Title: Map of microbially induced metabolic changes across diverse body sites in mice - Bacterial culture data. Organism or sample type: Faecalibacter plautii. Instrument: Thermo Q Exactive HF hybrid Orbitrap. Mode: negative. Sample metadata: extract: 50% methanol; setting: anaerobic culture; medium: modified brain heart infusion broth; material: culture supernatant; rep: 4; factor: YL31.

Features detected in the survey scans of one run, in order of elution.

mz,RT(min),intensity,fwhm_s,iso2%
146.927,0.99,2.2e4,10,-
237.816,0.99,1.2e4,6,-
153.868,1.00,7.0e4,8,-
155.865,1.00,4.2e4,8,-
100.926,1.02,2.2e4,5,-
119.907,1.02,2.2e4,8,-
163.897,1.03,3.9e4,8,-
224.802,1.03,3.6e4,13,-
203.001,1.03,3.4e4,8,-
194.905,1.03,1.9e4,14,-
176.874,1.03,1.2e4,7,-
165.894,1.03,1.0e4,11,-
188.985,1.04,5.5e4,8,5
155.873,1.04,5.1e4,12,-
129.936,1.04,3.0e4,11,-
157.871,1.04,1.6e4,11,-
247.809,1.04,1.4e4,11,-
174.925,1.04,1.1e4,17,-
111.041,1.05,2.9e4,9,-
157.872,1.05,2.1e4,11,-
174.957,1.05,1.2e4,11,-
111.042,1.07,1.5e4,5,-
226.801,1.07,1.2e4,13,-
259.107,1.07,1.2e4,7,-
132.867,1.08,9.9e4,20,-
94.004,1.08,7.1e4,11,-
134.864,1.08,6.0e4,13,-
169.833,1.08,5.5e4,30,-
118.004,1.08,3.9e4,5,-
134.865,1.08,3.9e4,14,-
136.862,1.08,2.4e4,13,-
167.836,1.09,6.1e4,29,-
169.834,1.09,2.3e4,20,-
171.831,1.09,2.2e4,20,-
359.032,1.09,1.6e4,8,-
171.830,1.09,1.5e4,32,-
244.003,1.09,1.0e4,20,-
115.897,1.11,2.1e4,11,-
73.029,1.11,1.9e4,8,-
215.972,1.11,1.6e4,8,-
179.007,1.11,1.6e4,12,-
189.040,1.11,1.0e4,15,-
179.055,1.12,7.5e4,9,-
428.184,1.12,3.6e4,13,-
112.017,1.12,3.1e4,11,-
151.947,1.12,2.3e4,11,-
290.175,1.12,1.6e4,8,-
93.009,1.12,1.2e4,16,-
186.113,1.13,4.9e4,11,-
110.998,1.13,2.5e4,3,-
84.009,1.13,2.3e4,5,-
115.040,1.13,2.1e4,8,-
90.009,1.14,5.7e4,5,-
133.050,1.16,1.2e4,9,-
100.914,1.17,2.3e4,17,-
146.927,1.17,2.1e4,8,-
83.025,1.18,3.7e4,5,-
100.926,1.19,1.5e4,4,-
143.034,1.21,1.9e4,6,-
161.045,1.22,3.1e4,14,-
209.045,1.22,1.2e4,8,-
131.034,1.23,5.8e4,11,-
83.025,1.26,4.9e4,5,-
207.050,1.27,6.8e4,14,-
328.809,1.27,4.5e4,36,13
262.144,1.27,4.3e4,6,-
310.840,1.27,2.2e4,32,-
100.926,1.28,2.2e4,25,-
84.009,1.31,2.8e4,4,-
212.038,1.32,1.4e4,8,-
146.927,1.33,1.6e4,7,-
111.045,1.33,1.2e4,8,-
142.033,1.35,6.7e4,7,4
142.087,1.35,4.2e4,8,-
108.045,1.35,1.5e4,7,-
241.107,1.35,1.4e4,19,-
186.022,1.36,7.0e4,7,4
212.092,1.38,1.2e4,11,-
129.055,1.38,1.1e4,14,-
219.088,1.38,1.1e4,5,-
158.082,1.40,4.6e4,8,-
212.936,1.40,1.7e4,36,-
125.060,1.41,1.1e4,8,-
141.019,1.42,1.1e4,27,-
241.028,1.42,1.0e4,8,-
84.009,1.43,3.6e4,8,-
172.061,1.43,1.7e4,8,-
146.927,1.43,1.5e4,5,-
259.107,1.45,2.6e4,36,-
114.056,1.46,5.2e4,7,-
93.009,1.46,1.4e4,12,-
184.006,1.46,1.0e4,5,-
281.123,1.47,4.4e4,16,-
218.048,1.50,2.7e4,8,-
297.133,1.51,5.6e4,30,-
154.050,1.51,3.9e4,11,-
305.113,1.51,1.1e4,20,-
238.107,1.51,1.1e4,13,-
93.009,1.53,2.7e4,4,-
100.926,1.53,1.7e4,3,-
221.044,1.55,1.3e4,11,-
148.952,1.57,5.6e4,121,-
204.040,1.57,3.0e4,9,-
130.050,1.57,1.1e4,24,-
306.093,1.59,3.4e4,29,-
100.926,1.59,1.8e4,13,-
75.008,1.59,1.2e4,6,-
93.009,1.60,2.9e4,15,-
382.197,1.60,1.4e4,11,-
257.113,1.61,1.5e4,12,-
100.926,1.61,1.4e4,3,-
237.978,1.64,3.0e4,5,-
100.952,1.64,2.2e4,13,-
269.916,1.64,1.8e4,5,-
468.131,1.64,1.1e4,5,-
240.084,1.64,1.1e4,11,-
184.097,1.65,7.7e4,8,-
83.025,1.65,5.6e4,24,-
129.020,1.65,2.1e4,2,-
257.149,1.65,1.3e4,15,-
130.087,1.66,2.5e4,11,-
146.927,1.66,1.9e4,13,-
100.926,1.66,1.6e4,4,-
204.069,1.67,1.2e4,11,-
295.929,1.69,1.0e4,8,-
345.111,1.69,1.0e4,6,-
271.931,1.70,9.8e4,7,4
101.006,1.70,6.9e4,6,-
332.847,1.70,2.6e4,7,-
470.147,1.70,2.5e4,8,-
196.004,1.70,2.5e4,7,-
334.844,1.70,2.3e4,7,-
345.020,1.70,1.4e4,5,-
257.023,1.70,1.3e4,8,-
184.061,1.71,4.5e4,8,-
202.108,1.71,2.9e4,11,-
290.905,1.71,1.5e4,8,-
105.989,1.72,7.4e4,22,-
100.926,1.74,1.7e4,9,-
146.927,1.75,2.0e4,9,-
268.025,1.75,1.5e4,6,-
242.122,1.75,1.3e4,15,-
220.097,1.75,1.1e4,10,-
131.034,1.76,6.8e4,16,-
116.995,1.78,1.7e4,10,-
172.061,1.78,1.1e4,16,-
217.944,1.79,1.0e4,14,-
153.868,1.80,5.1e4,50,-
98.024,1.81,2.3e4,11,-
333.110,1.81,1.9e4,30,-
382.149,1.81,1.6e4,29,-
277.859,1.81,1.5e4,12,-
201.087,1.81,1.3e4,8,-
182.081,1.81,1.1e4,8,-
216.943,1.83,9.0e4,14,3
99.008,1.83,6.6e4,13,-
227.012,1.83,4.8e4,8,-
279.856,1.83,1.3e4,13,-
139.001,1.84,3.0e4,14,-
185.006,1.84,2.8e4,13,-
235.917,1.84,2.1e4,13,-
199.941,1.85,2.9e4,13,-
146.927,1.85,1.5e4,7,-
100.926,1.86,1.5e4,5,-
257.027,1.88,3.3e4,11,-
155.865,1.88,3.1e4,50,-
224.017,1.88,1.1e4,14,-
133.050,1.89,3.7e4,13,-
117.043,1.89,1.4e4,15,-
226.071,1.90,9.1e4,8,-
144.030,1.90,4.9e4,8,-
284.931,1.90,2.0e4,13,-
215.037,1.90,1.7e4,35,-
117.919,1.91,6.8e4,6,-
100.040,1.91,2.9e4,8,-
100.926,1.95,1.8e4,5,-
75.008,1.98,3.7e4,8,-
344.124,1.98,2.6e4,29,-
144.066,1.99,9.3e4,17,-
146.927,1.99,1.4e4,8,-
100.926,1.99,1.4e4,3,-
527.249,2.00,2.7e4,20,-
177.040,2.00,1.3e4,10,-
117.919,2.02,6.4e4,11,-
246.037,2.02,1.0e4,8,-
83.025,2.04,5.5e4,25,-
100.926,2.05,1.8e4,7,-
212.936,2.09,1.6e4,45,-
246.846,2.09,1.0e4,26,-
230.102,2.10,2.4e4,11,-
202.907,2.10,2.2e4,52,-
187.072,2.10,1.4e4,8,-
195.050,2.12,1.7e4,24,-
146.927,2.13,1.4e4,11,-
209.066,2.13,1.2e4,21,-
212.055,2.14,2.8e4,8,-
211.071,2.14,1.2e4,14,-
227.103,2.17,4.5e4,14,-
149.045,2.17,1.4e4,33,-
138.019,2.17,1.4e4,110,-
